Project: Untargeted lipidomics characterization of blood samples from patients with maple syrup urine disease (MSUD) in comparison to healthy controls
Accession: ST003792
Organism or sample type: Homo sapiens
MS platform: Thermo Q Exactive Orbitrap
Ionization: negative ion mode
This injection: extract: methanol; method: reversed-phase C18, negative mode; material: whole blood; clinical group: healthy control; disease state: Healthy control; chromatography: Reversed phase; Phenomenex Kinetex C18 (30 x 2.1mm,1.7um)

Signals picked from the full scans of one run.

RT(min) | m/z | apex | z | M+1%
2.38 | 684.388 | 3.6e4 | - | -
2.38 | 929.560 | 3.5e4 | - | -
2.38 | 1147.622 | 3.3e4 | - | -
2.38 | 706.430 | 3.3e4 | - | -
2.38 | 425.185 | 3.2e4 | - | -
2.39 | 1103.597 | 2.6e5 | 1 | 62
2.39 | 551.295 | 1.2e5 | 2 | 62
2.39 | 716.415 | 9.6e4 | - | -
2.40 | 365.218 | 2.2e5 | 1 | 27
2.40 | 888.488 | 1.9e5 | - | -
2.40 | 920.550 | 1.4e5 | 1 | 41
2.40 | 618.378 | 1.2e5 | - | -
2.40 | 965.523 | 1.2e5 | - | -
2.40 | 413.291 | 1.1e5 | - | -
2.40 | 739.501 | 8.2e4 | - | -
2.40 | 530.325 | 7.2e4 | - | -
2.40 | 452.315 | 5.7e4 | - | -
2.40 | 400.289 | 4.1e4 | - | -
2.40 | 447.348 | 2.5e5 | 1 | 39
2.40 | 918.535 | 2.2e5 | 1 | 53
2.40 | 718.431 | 1.7e5 | - | -
2.40 | 485.348 | 1.5e5 | - | -
2.40 | 743.450 | 1.4e5 | 1 | 55
2.40 | 624.389 | 1.3e5 | - | -
2.40 | 519.406 | 1.2e5 | - | -
2.40 | 545.421 | 8.2e4 | - | -
2.40 | 824.472 | 7.8e4 | - | -
2.40 | 435.348 | 4.6e4 | - | -
2.40 | 886.507 | 3.7e4 | - | -
2.42 | 899.512 | 2.3e5 | - | -
2.42 | 498.249 | 2.1e5 | 2 | 57
2.42 | 745.466 | 1.3e5 | - | -
2.42 | 1397.870 | 1.3e5 | - | -
2.42 | 680.415 | 1.3e5 | - | -
2.42 | 746.464 | 1.1e5 | - | -
2.42 | 417.339 | 1.0e5 | - | -
2.42 | 143.070 | 9.6e4 | - | -
2.42 | 854.482 | 8.4e4 | 1 | 62
2.42 | 529.483 | 7.3e4 | - | -
2.42 | 832.498 | 6.7e4 | - | -
2.42 | 423.348 | 6.5e4 | - | -
2.42 | 834.478 | 6.3e4 | - | -
2.42 | 145.086 | 5.0e4 | - | -
2.42 | 213.076 | 5.0e4 | - | -
2.42 | 227.128 | 4.5e4 | - | -
2.42 | 187.060 | 4.4e4 | - | -
2.42 | 704.414 | 4.2e4 | - | -
2.42 | 182.988 | 3.1e4 | - | -
2.44 | 353.210 | 2.6e5 | - | -
2.44 | 591.463 | 2.4e5 | 1 | 37
2.44 | 588.368 | 1.9e5 | 1 | 31
2.44 | 1003.674 | 1.7e5 | 1 | 80
2.44 | 644.393 | 1.4e5 | - | -
2.44 | 888.524 | 1.4e5 | 1 | 49
2.44 | 816.467 | 1.2e5 | 1 | 43
2.44 | 435.315 | 1.2e5 | - | -
2.44 | 632.394 | 1.2e5 | 1 | 53
2.44 | 608.357 | 1.2e5 | - | -
2.44 | 323.221 | 1.1e5 | - | -
2.44 | 947.513 | 1.0e5 | 1 | 38
2.44 | 842.482 | 9.9e4 | 1 | 50
2.44 | 769.465 | 8.5e4 | 1 | 50
2.44 | 871.518 | 8.4e4 | - | -
2.44 | 1131.628 | 8.2e4 | - | -
2.44 | 185.081 | 5.7e4 | - | -
2.44 | 790.489 | 4.9e4 | - | -
2.44 | 353.306 | 4.3e4 | - | -
2.44 | 165.018 | 3.5e4 | - | -
2.45 | 866.573 | 2.2e5 | - | -
2.45 | 896.492 | 1.3e5 | 1 | 52
2.45 | 834.514 | 9.5e4 | - | -
2.45 | 301.239 | 7.4e4 | - | -
2.45 | 491.375 | 7.2e4 | - | -
2.45 | 259.119 | 6.2e4 | - | -
2.45 | 241.108 | 4.8e4 | - | -
2.45 | 243.124 | 4.7e4 | - | -
2.45 | 868.498 | 4.3e4 | - | -
2.45 | 217.108 | 4.2e4 | - | -
2.45 | 219.087 | 3.2e4 | - | -
2.46 | 522.320 | 2.1e5 | - | -
2.46 | 499.364 | 1.6e5 | 1 | 30
2.46 | 473.364 | 1.4e5 | 1 | 37
2.46 | 793.572 | 1.4e5 | - | -
2.46 | 669.458 | 1.3e5 | - | -
2.46 | 612.366 | 9.3e4 | - | -
2.46 | 870.477 | 6.4e4 | 1 | 55
2.46 | 517.390 | 5.6e4 | - | -
2.46 | 806.513 | 3.9e4 | - | -
2.47 | 795.274 | 2.2e5 | 1 | 62
2.47 | 355.285 | 2.0e5 | - | -
2.47 | 847.517 | 1.3e5 | - | -
2.47 | 870.514 | 1.2e5 | - | -
2.47 | 518.407 | 1.2e5 | - | -
2.47 | 567.463 | 9.0e4 | - | -
2.47 | 668.394 | 7.3e4 | - | -
2.47 | 880.555 | 5.1e4 | - | -
2.47 | 199.097 | 4.6e4 | - | -
2.48 | 425.364 | 2.5e5 | 1 | 27
2.48 | 681.296 | 2.5e5 | - | -
2.48 | 295.264 | 2.2e5 | - | -
